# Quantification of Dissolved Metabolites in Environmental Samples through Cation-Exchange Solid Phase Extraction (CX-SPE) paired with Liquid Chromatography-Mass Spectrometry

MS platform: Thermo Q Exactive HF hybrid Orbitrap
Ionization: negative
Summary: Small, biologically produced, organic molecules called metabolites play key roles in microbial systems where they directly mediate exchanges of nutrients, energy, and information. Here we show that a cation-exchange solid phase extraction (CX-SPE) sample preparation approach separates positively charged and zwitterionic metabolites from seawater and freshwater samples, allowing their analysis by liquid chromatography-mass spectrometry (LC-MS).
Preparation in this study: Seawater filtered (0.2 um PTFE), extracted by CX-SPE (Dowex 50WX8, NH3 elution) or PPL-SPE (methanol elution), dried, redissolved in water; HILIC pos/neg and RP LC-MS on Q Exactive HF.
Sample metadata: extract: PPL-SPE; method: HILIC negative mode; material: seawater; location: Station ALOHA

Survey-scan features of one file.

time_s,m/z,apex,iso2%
174,147.019,4.9e4,-
174,167.071,4.2e4,-
174,471.944,4.1e4,-
174,257.034,3.7e4,-
175,306.803,6.1e4,-
175,212.131,5.6e4,-
175,147.031,5.2e4,-
175,302.807,4.8e4,-
175,153.030,4.4e4,-
175,146.054,4.2e4,-
175,281.115,3.9e4,-
175,185.154,3.8e4,-
176,167.053,1.1e5,-
176,304.805,1.1e5,-
176,178.917,4.5e4,-
176,168.077,3.9e4,-
177,176.919,4.8e4,-
177,94.996,4.4e4,-
177,218.068,3.8e4,-
178,66.009,2.5e5,-
178,93.008,2.2e5,-
178,108.019,1.5e5,-
178,69.008,1.2e5,-
178,123.019,6.1e4,-
178,109.051,5.9e4,-
178,254.104,4.1e4,-
178,158.035,3.9e4,-
179,76.987,9.5e4,-
181,61.017,2.0e5,-
181,167.053,9.0e4,-
181,252.089,3.9e4,-
182,350.753,7.9e4,-
182,134.972,3.9e4,-
183,348.755,6.9e4,-
183,134.894,4.4e4,-
183,140.985,3.9e4,-
184,94.996,4.6e4,-
185,61.010,4.6e4,-
186,212.132,4.8e4,-
187,167.053,9.8e4,-
188,337.105,3.7e4,-
189,310.130,3.9e4,-
189,128.054,1.0e5,-
189,133.991,4.9e4,-
189,269.067,4.3e4,-
190,138.030,6.0e4,-
190,187.073,4.8e4,-
190,135.019,3.9e4,-
190,154.061,3.8e4,-
190,267.100,3.8e4,-
190,327.146,3.8e4,-
191,251.114,7.6e4,-
191,169.053,6.3e4,-
191,265.158,4.9e4,-
191,141.091,4.3e4,-
191,226.010,4.3e4,-
191,88.039,4.2e4,-
191,76.003,4.2e4,-
191,228.070,3.7e4,-
191,315.110,3.7e4,-
193,295.120,4.1e4,-
193,228.205,3.8e4,-
193,144.975,3.8e4,-
193,172.051,3.7e4,-
194,270.099,3.7e4,-
198,185.009,9.9e4,-
199,61.001,2.2e5,-
199,139.051,7.9e4,-
199,61.027,7.9e4,-
199,337.130,3.8e4,-
199,246.100,3.7e4,-
200,235.122,1.1e5,-
200,107.037,8.3e4,-
200,134.059,5.7e4,-
200,121.059,5.1e4,-
200,147.056,4.5e4,-
200,351.109,4.0e4,-
200,295.094,4.0e4,-
200,257.240,4.0e4,-
201,227.465,5.2e4,-
201,122.024,3.8e4,-
201,170.082,3.7e4,-
202,210.059,1.6e5,-
202,142.040,8.1e4,-
202,147.031,5.4e4,-
202,229.036,3.8e4,-
202,162.030,3.7e4,-
203,211.279,5.3e4,-
203,309.110,4.5e4,-
203,94.997,4.4e4,-
203,61.009,4.2e4,-
203,307.094,3.7e4,-
204,94.040,7.7e4,-
204,61.998,7.0e4,-
204,115.050,5.5e4,-
204,321.110,5.0e4,-
204,301.094,4.7e4,-
204,146.055,4.7e4,-
205,61.017,2.3e5,-
205,200.057,7.1e4,-
205,108.045,4.2e4,-
205,112.014,3.8e4,-
205,335.126,3.8e4,-
205,211.912,4.4e4,-
206,79.029,7.9e4,-
206,151.062,7.8e4,-
206,101.035,5.7e4,-
207,93.045,2.7e5,-
207,76.003,4.9e4,-
208,224.013,1.1e5,-
208,217.909,6.2e4,-
208,111.008,5.0e4,-
208,219.908,4.2e4,-
209,318.830,5.8e4,-
209,108.995,3.8e4,-
210,167.053,1.2e5,-
210,316.832,6.3e4,-
210,326.188,5.2e4,-
210,328.156,4.1e4,-
210,217.108,3.9e4,-
210,339.120,3.7e4,-
211,127.039,9.7e4,-
211,159.030,7.3e4,-
211,212.132,6.5e4,-
211,245.104,5.1e4,-
211,165.019,4.1e4,-
212,177.078,2.5e5,-
212,144.056,2.5e5,-
212,108.056,2.4e5,-
212,162.067,2.4e5,-
212,138.066,2.4e5,-
212,121.040,2.3e5,-
212,198.078,2.1e5,-
212,172.062,2.1e5,-
212,149.046,2.0e5,-
212,202.073,1.8e5,-
212,125.035,1.6e5,-
212,216.089,1.6e5,-
212,161.083,1.5e5,-
212,190.073,1.5e5,-
212,133.040,1.5e5,-
212,162.078,1.5e5,-
212,119.061,1.4e5,-
212,69.008,1.3e5,-
212,161.046,1.3e5,-
212,146.035,1.3e5,-
212,160.062,1.2e5,-
212,104.024,1.1e5,-
212,119.024,1.1e5,-
212,164.046,1.1e5,-
212,225.089,1.0e5,-
212,152.046,1.0e5,-
212,204.089,9.9e4,-
212,76.987,9.7e4,-
212,110.043,8.9e4,-
212,174.067,8.7e4,-
212,133.059,8.0e4,-
212,191.057,7.9e4,-
212,117.045,7.6e4,-
212,218.105,7.4e4,-
212,188.057,7.3e4,-
212,255.100,7.2e4,-
212,199.073,7.0e4,-
212,187.073,6.9e4,-
212,193.073,6.9e4,-
212,151.051,6.8e4,-
212,205.073,6.7e4,-
212,126.030,6.3e4,-
212,169.052,6.1e4,-
212,147.031,6.1e4,-
212,178.073,5.9e4,-
212,176.057,5.8e4,-
212,251.105,5.6e4,-
212,182.046,5.5e4,-
212,147.056,5.1e4,-
212,149.083,4.9e4,-
212,351.146,4.6e4,-
212,153.066,4.5e4,-
212,175.957,4.4e4,-
212,66.017,4.3e4,-
212,180.078,4.3e4,-
212,153.030,4.0e4,-
212,164.057,3.6e4,-
213,61.017,2.5e5,-
213,145.086,1.1e5,-
213,173.960,6.9e4,-
213,61.027,6.8e4,-
214,169.025,6.9e4,-
214,184.007,6.8e4,-
214,203.012,4.3e4,-
214,99.008,3.9e4,-
214,172.070,3.8e4,-
215,187.097,1.1e5,-
215,135.056,1.0e5,-
215,201.089,5.2e4,-
215,219.088,4.7e4,-
215,94.962,4.5e4,-
215,166.014,4.1e4,-
215,93.019,4.0e4,-
215,300.980,3.8e4,-
216,108.019,1.6e5,-
216,137.046,7.9e4,-
216,164.082,6.7e4,-
216,61.003,6.6e4,-
216,150.030,5.8e4,-
216,212.876,5.5e4,-
216,178.062,5.0e4,-
216,243.051,4.5e4,-
216,109.029,4.5e4,-
216,155.046,3.7e4,-
217,61.115,1.8e5,-
217,141.074,9.1e4,-
217,218.930,4.8e4,-
217,220.928,4.3e4,-
217,185.154,4.3e4,-
218,200.094,1.2e5,-
218,103.039,5.8e4,-
219,127.076,4.8e4,-
219,325.105,4.6e4,-
219,307.094,3.6e4,-
220,183.030,4.6e4,-
220,183.004,4.1e4,-
220,307.131,3.8e4,-
220,123.044,3.7e4,-
220,273.099,4.7e4,-
221,158.948,1.3e5,-
221,313.094,4.9e4,-
221,130.990,4.8e4,-
221,335.126,4.1e4,-
221,289.094,3.7e4,-
221,295.083,3.7e4,-
222,155.071,1.3e5,-
222,327.109,5.6e4,-
222,281.104,4.6e4,-
223,185.009,8.8e4,-
223,250.885,7.9e4,-
223,153.030,7.8e4,-
223,337.105,4.4e4,-
223,383.136,3.9e4,-
224,228.051,5.5e4,-
224,254.104,5.4e4,-
224,241.218,5.3e4,-
224,160.946,4.9e4,-
224,267.100,4.5e4,-
224,337.094,3.8e4,-
225,199.098,8.9e4,-
225,339.109,5.7e4,-
225,108.995,4.3e4,-
225,167.035,4.1e4,-
225,365.125,4.0e4,-
225,315.110,4.0e4,-
226,112.971,8.4e4,-
226,61.010,5.3e4,-
226,295.120,4.4e4,-
227,95.951,7.6e4,-
227,139.003,4.5e4,-
228,122.035,2.6e5,-
228,87.008,1.7e5,-
228,245.067,1.3e5,-
228,97.028,8.1e4,-
228,188.986,5.8e4,-
228,116.043,5.4e4,-
228,232.084,5.1e4,-
228,147.031,5.0e4,-
228,189.041,5.0e4,-
228,270.099,4.8e4,-
228,233.103,4.1e4,-
228,295.094,4.1e4,-
228,367.141,4.0e4,-
228,228.070,3.9e4,-
228,282.099,3.8e4,-
229,61.001,1.5e5,-
229,212.016,5.4e4,-
229,170.046,4.6e4,-
229,195.082,4.0e4,-
229,223.073,3.6e4,-
229,134.894,3.6e4,-
230,61.027,6.4e4,-
230,341.125,4.6e4,-
230,162.960,4.4e4,-
231,198.004,1.9e5,-
231,194.076,1.5e5,-
231,259.083,1.2e5,-
231,232.925,1.1e5,-
231,211.098,4.8e4,-
231,309.099,4.4e4,-
231,285.271,4.4e4,-
231,313.932,4.1e4,-
232,90.009,2.1e5,-
232,207.088,1.2e5,-
232,139.014,5.1e4,-
232,217.109,4.0e4,-
233,94.040,6.8e4,-
233,108.045,6.0e4,-
233,193.073,5.1e4,-
233,229.084,5.0e4,-
233,178.054,4.2e4,-
233,150.085,4.0e4,-
233,137.071,3.8e4,-
234,185.154,4.3e4,-
234,167.836,4.1e4,-
236,218.105,4.7e4,-
237,76.003,6.9e4,-
237,219.088,4.9e4,-
237,281.115,4.5e4,-
237,471.944,5.0e4,-
237,136.942,4.2e4,-
237,211.912,3.8e4,-
238,196.025,6.8e4,-
238,117.018,5.2e4,-
238,88.003,3.8e4,-
239,94.997,4.9e4,-
239,241.218,3.6e4,-
240,168.030,1.9e5,-
240,235.939,4.3e4,-
241,61.027,6.3e4,-
241,230.068,4.4e4,-
243,124.039,5.1e4,-
243,113.032,4.6e4,-
244,61.002,1.6e5,-
244,166.014,4.1e4,-
244,295.094,4.1e4,-
245,233.941,4.5e4,-
246,299.114,4.2e4,-
247,231.051,4.2e4,-
250,122.035,2.7e5,-
250,84.019,9.3e4,-
250,94.040,7.4e4,-
250,98.035,7.0e4,-
250,123.044,4.8e4,-
250,146.054,4.6e4,-
250,147.056,3.9e4,-
251,66.009,2.7e5,-
251,177.078,1.8e5,-
251,97.040,1.6e5,-
251,69.008,1.5e5,-
251,108.019,1.5e5,-
251,161.046,1.0e5,-
251,79.029,9.4e4,-
251,84.044,5.9e4,-
251,93.045,4.7e4,-
251,95.984,4.7e4,-
251,87.019,4.1e4,-
251,96.019,4.1e4,-
251,155.071,4.0e4,-
251,126.030,3.7e4,-
252,116.024,1.6e5,-
252,162.078,1.3e5,-
252,61.018,1.1e5,-
252,228.089,7.5e4,-
252,127.075,3.7e4,-
252,328.156,3.7e4,-
252,313.094,3.6e4,-
253,174.078,1.2e5,-
253,160.062,9.1e4,-
253,201.089,5.4e4,-
253,172.070,4.8e4,-
253,172.051,4.5e4,-
253,220.084,4.0e4,-
254,165.019,5.2e4,-
254,239.113,4.8e4,-
254,292.192,3.9e4,-
254,153.030,3.9e4,-
254,211.098,3.8e4,-
254,196.065,9.3e4,-
254,471.944,5.5e4,-
255,175.062,2.4e5,-
255,119.024,1.2e5,-
255,155.035,6.8e4,-
255,242.105,5.0e4,-
255,66.017,4.4e4,-
255,121.059,4.3e4,-
255,223.073,4.0e4,-
255,93.018,3.7e4,-
255,178.073,3.6e4,-
255,164.057,3.6e4,-
256,151.039,4.2e4,-
258,109.051,7.4e4,-
258,251.105,3.9e4,-
259,313.932,3.9e4,-
259,339.109,3.8e4,-
260,100.960,5.3e4,-
260,178.062,4.5e4,-
260,227.455,4.4e4,-
260,88.039,4.3e4,-
262,122.035,2.5e5,-
262,61.004,5.1e4,-
263,61.017,2.1e5,-
263,162.067,1.8e5,-
263,193.073,6.4e4,-
263,129.018,6.3e4,-
263,61.027,6.0e4,-
263,147.031,4.9e4,-
263,269.249,4.4e4,-
263,299.114,4.0e4,-
263,244.084,3.9e4,-
264,147.056,4.2e4,-
264,158.035,4.1e4,-
265,212.017,6.3e4,-
265,166.014,3.7e4,-
